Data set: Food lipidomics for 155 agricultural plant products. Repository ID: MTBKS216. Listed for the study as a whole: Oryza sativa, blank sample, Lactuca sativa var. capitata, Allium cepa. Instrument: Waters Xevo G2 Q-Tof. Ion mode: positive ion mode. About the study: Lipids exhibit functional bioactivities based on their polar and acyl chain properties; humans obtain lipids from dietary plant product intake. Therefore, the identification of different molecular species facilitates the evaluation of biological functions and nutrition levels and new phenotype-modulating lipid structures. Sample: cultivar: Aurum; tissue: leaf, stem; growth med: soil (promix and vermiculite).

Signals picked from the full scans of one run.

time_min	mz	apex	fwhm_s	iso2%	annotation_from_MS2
7.57	444.373	1.6e3	15	-
7.58	536.435	7.8e4	18	-
7.58	581.433	1.2e4	8	10
7.58	553.436	5.9e3	9	-
7.58	688.488	2.3e3	31	-
7.58	1181.779	2.1e3	3	-
7.58	147.930	1.8e3	10	-
7.60	535.428	1.4e4	9	-
7.60	203.179	1.8e3	15	-
7.62	726.691	2.0e3	6	-
7.64	868.735	2.9e5	6	20	C55H98NO6+
7.64	722.715	3.0e4	6	17
7.64	909.763	1.9e4	6	-
7.64	782.714	7.0e3	6	-
7.64	687.683	2.6e3	6	-
7.71	894.751	1.3e5	8	22	TG 54:7, C57H96O6 [M+NH4]+
7.72	935.779	9.7e3	8	-
7.72	899.712	2.0e3	6	-
7.77	880.717	5.2e3	7	-
7.77	818.720	4.7e3	7	20
7.77	921.759	1.9e3	8	-
7.79	920.767	2.5e3	7	-
7.81	749.620	1.3e4	6	-
7.81	844.735	5.5e3	7	-
7.81	808.683	3.8e3	6	-
7.81	706.650	1.8e3	9	-
7.84	766.646	4.7e5	7	18
7.84	855.518	1.5e4	8	109
7.84	772.608	2.8e3	7	-
7.84	151.076	2.3e3	6	-
7.89	882.756	1.8e3	11	-
7.91	870.751	1.4e5	6	20	C55H100NO6+
7.91	911.777	1.2e4	6	24
7.91	875.711	3.5e3	6	-
7.91	891.691	2.3e3	6	-
7.94	924.835	1.2e4	6	-
7.94	965.860	1.9e3	6	-
7.96	871.574	2.4e3	17	-
7.96	944.833	1.9e3	10	-
7.97	896.769	6.6e4	6	23	TG 54:6, C57H98O6 [M+NH4]+
7.97	938.803	4.8e3	8	-
7.97	950.851	2.3e3	6	-
7.97	832.741	1.7e3	6	-
7.99	937.796	5.0e3	10	-
7.99	901.726	2.6e3	6	-
8.05	852.794	1.0e4	5	-
8.05	658.613	3.2e3	4	-
8.05	820.734	2.2e3	7	-
8.10	922.785	4.3e3	7	-
8.12	682.648	6.5e3	4	-
8.12	409.382	2.4e3	10	-
8.16	846.753	1.2e5	5	18	TG 50:3, C53H96O6 [M+NH4]+
8.16	867.678	1.7e3	5	-
8.16	708.661	1.6e3	6	-
8.18	887.781	1.1e4	5	19
8.18	851.709	4.6e3	5	13
8.18	962.835	1.9e3	5	-
8.23	872.769	1.2e5	6	19
8.23	913.797	8.6e3	6	21
8.23	877.725	3.3e3	4	-
8.28	898.785	3.8e4	8	21	TG 54:5, C57H100O6 [M+NH4]+
8.28	790.778	9.3e3	7	-
8.29	796.739	2.1e3	7	-
8.29	940.815	2.0e3	9	-
8.29	939.825	1.8e3	11	-
8.31	672.627	8.4e3	6	-
8.34	952.868	8.7e4	8	24
8.34	917.832	1.2e4	7	26
8.34	995.900	4.7e3	10	-
8.34	679.604	3.1e3	6	-
8.34	957.824	2.3e3	9	-
8.37	661.590	4.6e4	8	12
8.37	978.883	2.4e4	8	27
8.37	993.894	1.2e4	10	-
8.37	687.606	1.0e4	7	11
8.37	405.350	8.1e3	7	-
8.37	943.850	7.1e3	8	-
8.37	934.859	5.3e3	7	-
8.37	822.751	2.2e3	9	-
8.40	1019.906	2.6e3	9	-
8.40	996.873	2.4e3	7	-
8.40	860.771	1.9e3	8	-
8.47	848.768	3.7e4	5	21	TG 50:2, C53H98O6 [M+NH4]+
8.47	889.793	3.6e3	5	-
8.47	871.572	1.7e3	17	-
8.49	924.792	3.4e3	7	28
8.52	874.783	3.3e4	10	16	C55H104NO6+
8.52	915.810	2.9e3	11	-
8.52	687.647	1.6e3	6	-
8.55	632.630	3.4e3	6	-
8.56	395.367	4.0e3	6	-
8.56	686.646	3.6e3	7	-
8.56	673.590	3.3e3	6	20
8.56	834.708	2.6e3	4	-
8.58	690.617	1.0e4	8	12
8.59	836.769	1.8e3	8	-
8.62	916.815	1.7e3	10	-
8.66	900.798	1.1e4	10	22	C57H106NO6+
8.66	800.747	1.6e3	7	-
8.69	704.631	1.5e4	6	21
8.69	409.382	1.4e4	6	-	C30H49+
8.69	840.757	1.7e3	12	-
8.74	824.768	3.6e3	10	17
8.74	678.617	1.8e3	8	-
8.75	964.813	4.4e3	6	19
8.76	673.591	4.7e3	7	14
8.78	690.619	1.7e4	10	-
8.80	980.898	4.9e4	7	24
8.80	689.620	2.0e4	6	-
8.80	850.785	1.3e4	7	19
8.80	945.860	7.4e3	6	-
8.80	1022.923	7.1e3	6	18
8.80	962.891	3.3e3	7	-
8.80	926.824	2.3e3	9	-
8.82	1006.914	1.1e4	7	31
8.82	661.590	1.1e4	6	-
8.82	1021.929	6.5e3	8	-
8.82	405.351	3.8e3	7	-
8.82	971.878	3.3e3	6	-
8.82	687.593	1.9e3	9	-
8.82	688.618	1.7e3	6	-
8.85	687.607	1.7e3	9	-
8.87	876.800	1.1e4	7	21	C55H106NO6+
8.87	790.743	4.3e3	7	-
8.92	692.633	1.6e4	7	13	C47H82NO2+
8.92	718.646	1.9e3	7	-
8.94	675.606	6.2e3	7	-
8.94	397.381	3.9e3	7	-
8.95	979.852	2.5e3	5	-
8.96	978.841	2.2e3	4	-
8.99	546.510	4.6e3	4	-
8.99	831.776	1.6e3	3	-
9.00	545.507	1.0e4	6	-
9.05	706.647	2.2e3	8	-
9.08	660.663	2.1e4	5	12
9.08	902.818	4.5e3	6	-
9.08	643.638	3.3e3	6	13
9.08	644.654	1.8e3	2	-
9.13	828.780	3.4e3	4	-
9.16	928.832	1.8e3	7	-
9.21	871.575	2.1e3	4	-
9.21	747.605	1.9e3	9	26
9.22	992.841	2.6e4	9	27
9.22	1033.871	4.1e3	7	37
9.26	878.808	2.1e3	6	-
9.26	995.860	1.9e3	10	-
9.28	431.350	4.1e3	7	-
9.28	830.713	2.0e3	8	-
9.28	990.913	1.9e3	6	-
9.28	954.847	1.9e3	5	-
9.30	1008.931	1.8e4	6	27
9.30	689.621	1.0e4	6	15
9.30	831.719	8.9e3	6	12
9.31	973.886	3.7e3	7	24
9.31	1049.956	3.3e3	7	37
9.33	694.648	3.0e3	7	-
9.33	1050.980	1.9e3	2	-
9.33	695.652	1.9e3	4	-
9.35	674.680	2.1e3	4	-
9.36	818.773	3.3e3	5	-
9.36	688.490	2.2e3	11	-
9.39	905.836	1.6e3	6	-
9.40	818.763	2.7e3	2	-
9.40	409.382	3.6e3	15	-
9.40	904.830	2.5e3	5	-
9.42	871.574	2.5e3	2	-
9.43	662.678	3.9e3	6	-
9.43	830.773	2.1e3	4	-
9.47	391.285	1.9e3	33	-
9.49	546.508	3.7e3	6	-
9.50	908.819	6.9e3	5	-
9.50	545.507	7.1e3	6	-
9.51	909.823	4.4e3	4	-
9.57	930.847	4.0e3	5	24
9.57	956.864	2.7e3	7	-
9.63	688.695	9.4e3	5	22
9.64	688.489	2.0e3	14	-
9.69	1020.872	1.2e4	9	-
9.70	1061.903	2.0e3	6	-
9.72	908.820	1.0e4	6	-
9.80	846.804	2.4e3	5	-
9.82	638.676	2.1e3	5	-
9.84	391.283	2.2e3	16	-
9.88	932.867	1.9e3	3	-
9.89	932.859	2.3e3	5	-
9.91	898.833	2.5e3	3	-
9.94	858.803	1.8e3	5	-
9.94	1077.887	1.6e3	2	-
9.96	391.284	1.9e3	5	-
9.97	688.490	1.9e3	16	-
10.00	690.709	1.6e3	4	-
10.04	910.841	1.9e3	6	-
10.05	391.280	1.6e3	3	-
10.13	884.840	2.2e3	5	-
10.19	976.884	2.7e4	6	26
10.19	1065.758	1.6e3	6	-
10.20	716.728	3.6e3	6	-
10.20	688.492	1.6e3	9	-
10.21	1018.919	2.8e3	6	-
10.21	1067.754	2.2e3	6	-
10.21	886.840	1.8e3	6	-
10.39	927.868	2.7e3	3	-
10.41	926.866	3.5e3	5	37
10.42	886.837	5.4e3	5	28
10.48	914.868	1.4e4	6	25
10.54	978.901	4.8e3	5	27
10.61	966.900	4.0e3	5	-
10.63	912.873	5.7e3	6	-
10.75	744.752	2.5e3	3	-
10.75	744.760	2.6e3	5	-
10.84	917.883	1.9e3	6	-
10.86	1133.818	2.2e3	8	-
10.86	916.884	1.9e3	6	-
10.87	1044.945	4.1e4	7	31
10.88	1085.972	4.8e3	7	43
10.88	1135.816	3.1e3	4	-
10.92	954.899	9.2e3	8	28
10.93	904.882	1.9e3	6	23
11.11	994.929	5.0e3	6	-
11.13	995.933	3.8e3	6	-
11.14	1020.936	1.8e3	4	-
11.21	982.930	3.4e4	7	27
11.21	1023.958	3.8e3	7	-
11.21	1073.802	1.6e3	4	-
11.25	892.880	4.4e3	6	20
11.26	1046.960	6.5e3	8	26
11.48	933.918	1.6e3	7	-
11.50	932.913	2.6e3	6	-
11.56	391.284	2.0e3	35	-
11.64	1114.005	2.2e3	2	-
11.65	985.949	3.9e3	7	-
11.65	1114.016	2.5e3	7	-
11.66	984.947	6.1e3	7	-
11.66	1113.010	3.1e3	7	-
11.68	1025.975	1.7e3	7	49
11.69	1065.004	1.6e3	8	-
11.70	1022.962	1.3e4	8	-
11.70	1024.971	4.2e3	7	-
11.71	1113.832	2.1e3	5	19
11.73	1023.965	9.9e3	8	-
11.73	1063.992	1.8e3	8	-
11.77	1048.980	2.0e3	6	-
12.04	391.284	1.6e3	26	-
12.11	1051.996	5.1e3	8	14
12.13	1050.993	6.3e3	7	-
12.20	960.944	1.0e4	8	-
12.20	986.954	1.6e3	4	-
12.35	391.286	1.9e3	6	-
12.45	391.280	1.8e3	4	-
12.55	391.284	1.7e3	6	-
12.76	688.483	1.9e3	2	-
12.81	688.492	2.0e3	14	-
12.87	688.489	2.0e3	6	-
13.30	146.981	2.4e3	19	-
13.35	144.983	4.3e3	24	-
13.51	146.982	1.8e3	14	-
